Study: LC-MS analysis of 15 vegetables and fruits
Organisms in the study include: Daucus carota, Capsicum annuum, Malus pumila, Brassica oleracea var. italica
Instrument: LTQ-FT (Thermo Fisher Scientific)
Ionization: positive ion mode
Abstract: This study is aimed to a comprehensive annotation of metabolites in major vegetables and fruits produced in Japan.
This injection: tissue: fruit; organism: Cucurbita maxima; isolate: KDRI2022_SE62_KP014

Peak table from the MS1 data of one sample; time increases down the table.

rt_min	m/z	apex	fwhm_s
61.75	397.238	3.9e3	82
61.92	964.823	6.8e3	23
62.03	246.152	5.8e3	36
62.03	435.252	3.6e3	39
62.19	313.237	5.8e3	39
62.24	348.274	1.0e4	23
62.24	295.226	7.6e3	23
62.24	353.227	3.9e3	23
62.31	290.268	1.0e4	13
62.31	420.257	3.1e3	44
62.41	315.133	3.4e3	13
62.52	525.268	8.5e3	16
62.57	337.220	3.4e3	21
62.62	959.672	4.3e3	24
62.68	675.748	1.2e4	291
62.75	244.190	3.4e4	21
62.75	226.180	1.7e4	21
62.81	534.319	6.0e3	18
62.86	615.791	5.0e3	125
62.92	613.691	8.8e3	63
62.92	967.415	4.6e3	59
62.92	847.066	4.2e3	61
62.99	843.093	8.6e3	151
62.99	676.591	4.1e3	73
63.04	395.222	4.3e3	128
63.04	610.561	4.3e3	19
63.04	279.158	3.8e3	71
63.09	659.270	1.1e4	23
63.20	670.708	5.5e3	344
63.31	392.283	5.5e3	313
63.53	677.019	1.1e4	191
63.57	964.823	7.4e3	32
63.62	846.056	3.6e3	38
63.78	1127.612	3.1e3	29
63.83	309.205	3.0e3	53
63.95	413.214	3.0e3	29
64.11	962.240	8.0e3	413
64.11	750.996	3.0e3	34
64.24	750.202	9.1e3	46
64.24	659.271	8.2e3	18
64.24	673.642	3.2e3	24
64.34	747.085	9.2e3	316
64.34	748.641	7.1e3	124
64.34	365.195	4.7e3	29
64.40	623.341	6.7e3	29
64.40	435.249	3.9e3	26
64.40	383.259	3.4e3	62
64.40	611.603	3.1e3	18
64.60	395.226	3.5e3	41
64.60	283.263	3.1e3	126
64.77	983.470	1.2e4	16
64.77	1018.507	9.2e3	16
64.77	843.094	7.6e3	22
64.83	397.237	4.2e3	29
64.83	751.768	3.9e3	100
64.91	411.253	3.9e3	227
64.97	750.984	3.4e3	42
65.02	382.244	3.0e3	68
65.07	847.056	3.3e3	38
65.14	229.161	3.5e3	97
65.19	587.319	6.7e3	17
65.19	337.220	3.4e3	37
65.19	214.180	3.3e3	27
65.24	613.686	7.2e3	32
65.24	676.598	4.1e3	68
65.24	675.320	3.2e3	42
65.24	327.216	3.1e3	18
65.24	364.231	3.0e3	36
65.31	962.241	6.8e3	38
65.31	397.229	3.8e3	27
65.36	610.563	4.8e3	130
65.42	396.258	3.1e3	39
65.48	397.234	4.4e3	14
65.48	751.766	3.5e3	28
65.54	396.223	3.1e3	194
65.59	230.247	2.9e4	16
65.59	959.678	6.4e3	212
65.59	643.277	5.0e3	28
65.59	408.277	3.0e3	63
65.65	659.271	8.5e3	18
65.70	297.243	3.5e3	43
65.70	736.412	3.4e3	25
65.74	750.201	9.2e3	96
65.74	613.686	8.6e3	11
65.74	615.791	5.1e3	70
65.74	224.011	3.4e3	204
65.78	673.218	1.5e4	215
65.78	513.304	9.4e3	18
65.78	964.821	6.8e3	47
65.78	846.063	4.0e3	100
65.78	435.254	3.4e3	18
65.89	437.266	7.2e3	394
65.95	1018.504	7.7e3	15
66.07	343.295	9.3e3	21
66.20	610.567	4.2e3	84
66.25	397.237	4.5e3	29
66.42	316.284	4.4e3	20
66.48	751.765	3.8e3	42
66.53	436.253	5.9e3	34
66.53	967.412	5.2e3	130
66.53	1127.638	4.9e3	27
66.53	450.266	3.8e3	44
66.53	380.226	3.1e3	81
66.53	413.233	3.0e3	41
66.59	441.210	6.1e3	24
66.59	401.214	4.0e3	21
66.59	750.989	3.5e3	45
66.59	396.259	2.9e3	52
66.63	513.305	9.8e3	17
66.63	536.336	4.4e3	20
66.63	364.267	3.0e3	68
66.67	843.093	9.1e3	201
66.67	378.248	4.5e3	473
66.67	512.276	3.6e3	34
66.71	612.644	9.7e3	198
66.71	329.287	3.1e3	80
66.76	959.664	4.8e3	18
66.76	311.221	4.8e3	124
66.76	1127.620	3.6e3	37
66.99	358.247	3.3e3	114
66.99	393.242	3.3e3	173
67.06	318.300	8.8e3	13
67.06	847.056	3.2e3	32
67.11	967.416	5.3e3	42
67.25	438.270	3.5e3	107
67.34	361.278	3.4e3	49
67.34	512.271	3.0e3	37
67.40	353.268	2.9e4	17
67.40	659.363	2.0e4	17
67.40	497.311	1.4e4	17
67.40	447.177	7.7e3	17
67.40	397.234	5.2e3	21
67.40	747.858	3.8e3	28
67.40	408.278	3.7e3	103
67.45	861.406	4.3e4	17
67.45	677.374	3.2e4	20
67.45	877.382	1.7e4	17
67.45	614.738	1.2e4	303
67.45	677.020	1.2e4	50
67.45	750.204	1.0e4	42
67.45	439.190	9.1e3	13
67.45	962.240	7.1e3	83
67.45	329.288	3.8e3	84
67.52	339.234	4.3e3	104
67.52	285.169	3.0e3	15
67.59	328.167	5.8e3	25
67.71	1178.591	1.2e4	24
67.71	302.305	7.6e3	17
67.77	959.672	5.6e3	56
67.82	357.245	1.2e4	733
67.82	381.076	3.3e3	28
67.91	748.639	7.6e3	59
67.91	397.222	4.6e3	75
67.91	411.252	3.8e3	112
67.91	394.243	3.2e3	202
67.97	967.426	4.4e3	54
68.02	258.279	1.9e4	17
68.08	847.060	3.5e3	30
68.14	674.480	8.7e3	471
68.20	959.681	5.2e3	25
68.20	395.223	5.1e3	113
68.20	676.595	3.8e3	86
68.32	614.738	1.0e4	23
68.39	318.300	3.0e4	17
68.39	436.257	3.3e3	23
68.45	750.202	8.8e3	18
68.45	751.764	3.7e3	20
68.59	396.292	9.0e3	16
68.59	1178.588	7.9e3	26
68.64	671.961	7.6e3	779
68.64	962.236	6.9e3	35
68.64	967.413	5.3e3	85
68.69	839.425	5.1e4	20
68.69	861.407	2.8e4	16
68.69	677.373	2.8e4	20
68.69	353.268	2.4e4	16
68.69	877.381	1.2e4	16
68.69	821.411	1.1e4	12
68.69	515.321	1.0e4	20
68.69	439.190	5.5e3	17
68.69	411.195	3.7e3	61
68.75	355.229	1.2e4	625
68.82	611.951	3.2e3	37
68.88	313.237	5.6e3	35
68.88	408.277	3.7e3	58
68.95	964.821	6.5e3	86
69.01	411.255	2.9e3	37
69.07	396.249	8.9e3	20
69.07	392.280	4.9e3	101
69.07	394.297	3.0e3	52
69.13	480.287	5.5e3	31
69.22	750.201	9.2e3	35
69.22	585.270	7.5e3	16
69.28	512.272	4.5e3	83
69.28	670.707	4.2e3	70
69.34	394.244	3.4e3	45
69.34	253.085	3.3e3	173
69.40	392.284	4.3e3	20
69.40	339.234	4.0e3	170
69.40	371.224	3.8e3	155
69.56	395.221	4.6e3	89
69.62	392.283	4.0e3	66
69.62	333.298	3.5e3	59
69.66	329.287	4.2e3	253
69.69	610.564	5.4e3	173
69.69	390.265	5.0e3	361
69.69	839.161	3.8e3	44
69.76	959.677	5.0e3	28
69.81	613.685	9.1e3	25
69.81	397.220	4.8e3	138
69.81	426.289	3.3e3	262
70.02	279.159	4.6e3	29
70.07	747.086	8.7e3	279
70.07	964.824	7.4e3	35
70.07	364.269	4.2e3	85
70.23	843.092	1.0e4	86
70.30	243.177	3.6e3	133
70.36	385.222	4.0e3	26
70.36	670.709	3.3e3	27
70.42	199.988	3.9e3	43
70.49	291.195	6.5e3	22
70.49	264.090	3.9e3	29
70.49	376.234	3.0e3	38
70.56	435.253	4.4e3	15
70.56	562.071	3.8e3	18
70.61	229.179	1.5e4	36
70.61	512.274	6.4e3	33
70.61	480.293	6.3e3	49
70.61	211.169	5.4e3	21
70.67	250.177	7.6e3	36
70.67	192.138	5.3e3	21
70.73	638.330	8.4e3	26
70.73	964.818	7.0e3	40
70.73	293.211	3.1e3	37
70.78	749.421	3.5e3	31
70.83	269.211	4.4e3	28
70.83	285.223	3.0e3	136
70.89	959.665	5.5e3	77
70.89	625.354	4.8e3	25
70.94	373.240	7.2e3	114
70.94	363.293	5.3e3	154
70.94	1120.600	4.9e3	52
70.99	413.233	3.4e3	106
70.99	346.284	3.4e3	45
70.99	309.206	3.2e3	68
71.03	858.467	5.0e4	17
71.03	823.430	4.2e4	17
71.03	841.443	2.2e4	17
71.03	863.423	1.6e4	17
71.03	679.390	1.3e4	20
71.03	661.378	7.1e3	14
71.03	499.326	5.6e3	11
71.03	440.199	4.7e3	14
71.03	392.281	4.0e3	69
71.07	355.284	7.4e3	20
71.07	404.320	3.0e3	168
71.13	393.242	3.2e3	43
71.17	583.255	9.5e3	21
71.22	383.259	5.1e3	152
71.22	751.759	4.6e3	21
71.22	394.245	3.3e3	84
71.28	438.271	3.5e3	31
71.34	390.303	6.5e3	110
71.34	295.227	3.9e3	34
71.34	371.227	3.3e3	31
71.34	356.232	3.2e3	50
71.39	381.243	1.0e4	331
71.39	404.283	4.2e3	161
71.39	354.320	3.6e3	80
71.39	462.264	3.2e3	18
71.50	410.308	2.0e4	18
71.50	736.454	4.0e3	23
71.64	390.266	5.3e3	114
71.64	435.254	3.0e3	100
71.70	376.287	1.1e4	299
71.75	311.221	5.1e3	100
71.75	333.299	4.5e3	62
71.81	638.329	1.9e4	39
71.81	962.242	8.7e3	86
71.81	967.422	7.0e3	97
71.81	337.219	5.7e3	398
71.81	749.419	4.6e3	30
71.81	411.255	4.0e3	52
71.81	199.988	3.6e3	62
71.89	366.150	1.8e4	19
71.89	359.261	1.5e4	477
71.89	358.164	1.5e4	23
71.89	335.258	1.5e4	19
71.89	748.640	1.2e4	172
71.89	261.221	1.0e4	19
71.89	964.818	8.7e3	34
71.89	847.064	6.0e3	59
71.96	730.283	1.4e4	25
71.96	610.566	7.6e3	106
71.96	708.419	7.3e3	25
71.96	250.209	7.2e3	31
71.96	747.425	7.2e3	22
71.96	450.264	3.2e3	43
72.01	1124.107	6.6e3	66
72.01	283.263	3.7e3	102
72.01	281.247	3.6e3	62
72.01	371.225	3.3e3	50
72.07	314.277	6.6e3	73
72.07	257.193	3.9e3	86
72.12	341.250	3.1e4	451
72.12	383.261	4.6e3	22
72.12	970.565	4.5e3	25
72.12	523.239	3.3e3	25
72.16	382.248	3.2e3	42
72.21	467.276	3.9e4	90
72.21	313.273	2.7e4	94
72.21	325.255	7.6e3	296
72.21	507.268	7.3e3	67
72.21	246.134	6.4e3	122
72.21	508.280	4.8e3	29
72.21	297.243	4.5e3	18
72.21	512.272	3.8e3	29
72.21	392.278	3.6e3	18
72.21	346.258	3.1e3	18
72.33	502.313	1.3e4	90
72.38	858.468	3.8e4	18
72.38	841.441	2.2e4	18
72.38	863.422	1.6e4	15
72.38	679.388	1.3e4	24
72.38	355.284	6.9e3	18
72.56	583.254	9.2e3	16
72.56	173.153	6.2e3	27
72.56	498.256	6.0e3	28
72.56	369.227	5.3e3	32
72.56	394.295	3.2e3	27
72.61	280.248	8.2e3	40
72.61	502.130	4.8e3	26
72.65	285.133	1.8e4	24
72.65	457.233	1.5e4	16
72.65	843.094	1.2e4	68
72.65	471.247	1.1e4	20
72.65	489.227	9.8e3	13
72.69	795.332	4.0e4	20
72.69	267.122	2.9e4	28
72.69	614.738	1.7e4	58
72.69	671.961	1.0e4	80
72.69	385.164	9.8e3	24
72.69	287.162	8.2e3	32
72.69	369.171	5.5e3	14
72.73	294.263	7.3e3	32
72.73	847.067	6.3e3	29
72.73	299.239	3.0e3	28
72.78	266.232	3.2e4	40
72.78	492.307	6.5e3	27
72.78	361.278	4.9e3	55
72.83	333.159	4.9e3	20
72.89	392.284	4.5e3	46
72.96	376.287	7.0e3	19
73.03	342.253	7.7e3	301
73.03	344.268	6.8e3	386
73.03	381.243	6.7e3	22
73.03	271.209	4.1e3	156
73.03	354.317	3.6e3	24
73.09	1016.535	2.5e4	22
73.14	328.274	6.1e3	251
73.20	345.281	1.3e4	127
73.37	253.056	3.1e4	40
73.49	253.060	4.0e4	39
73.49	253.121	4.0e4	28
73.49	253.044	3.2e4	21
73.56	839.163	4.5e4	28
73.56	253.134	2.7e4	33
73.56	253.038	2.5e4	32
73.62	324.207	2.6e4	611
73.86	335.257	5.2e4	19
73.86	951.547	4.9e4	11
73.92	246.134	1.0e4	35
73.99	694.400	1.2e4	16
73.99	659.364	1.1e4	16
74.05	492.306	1.0e4	27
74.12	286.310	4.7e4	16
74.31	387.180	2.4e4	25
74.31	355.229	9.3e3	218
74.31	425.136	5.0e3	30
74.38	346.331	4.4e4	17
74.44	520.306	7.2e3	17
74.44	228.195	3.4e3	25
74.44	337.220	3.0e3	26
74.49	325.211	5.0e3	57
74.49	295.227	3.9e3	49
74.54	204.086	7.8e3	407
74.54	363.293	5.3e3	151
74.60	392.283	4.4e3	44
74.66	391.285	1.1e4	364
74.66	377.291	4.2e3	45
74.66	313.238	3.9e3	19
74.71	346.258	3.0e3	45
74.75	640.343	2.0e4	38
74.75	283.097	6.9e3	17
74.75	281.247	3.2e3	65
74.94	271.188	7.5e3	133
74.94	512.278	4.3e3	54
74.94	293.212	3.9e3	71
75.00	438.261	1.3e4	25
75.00	299.240	3.2e3	15
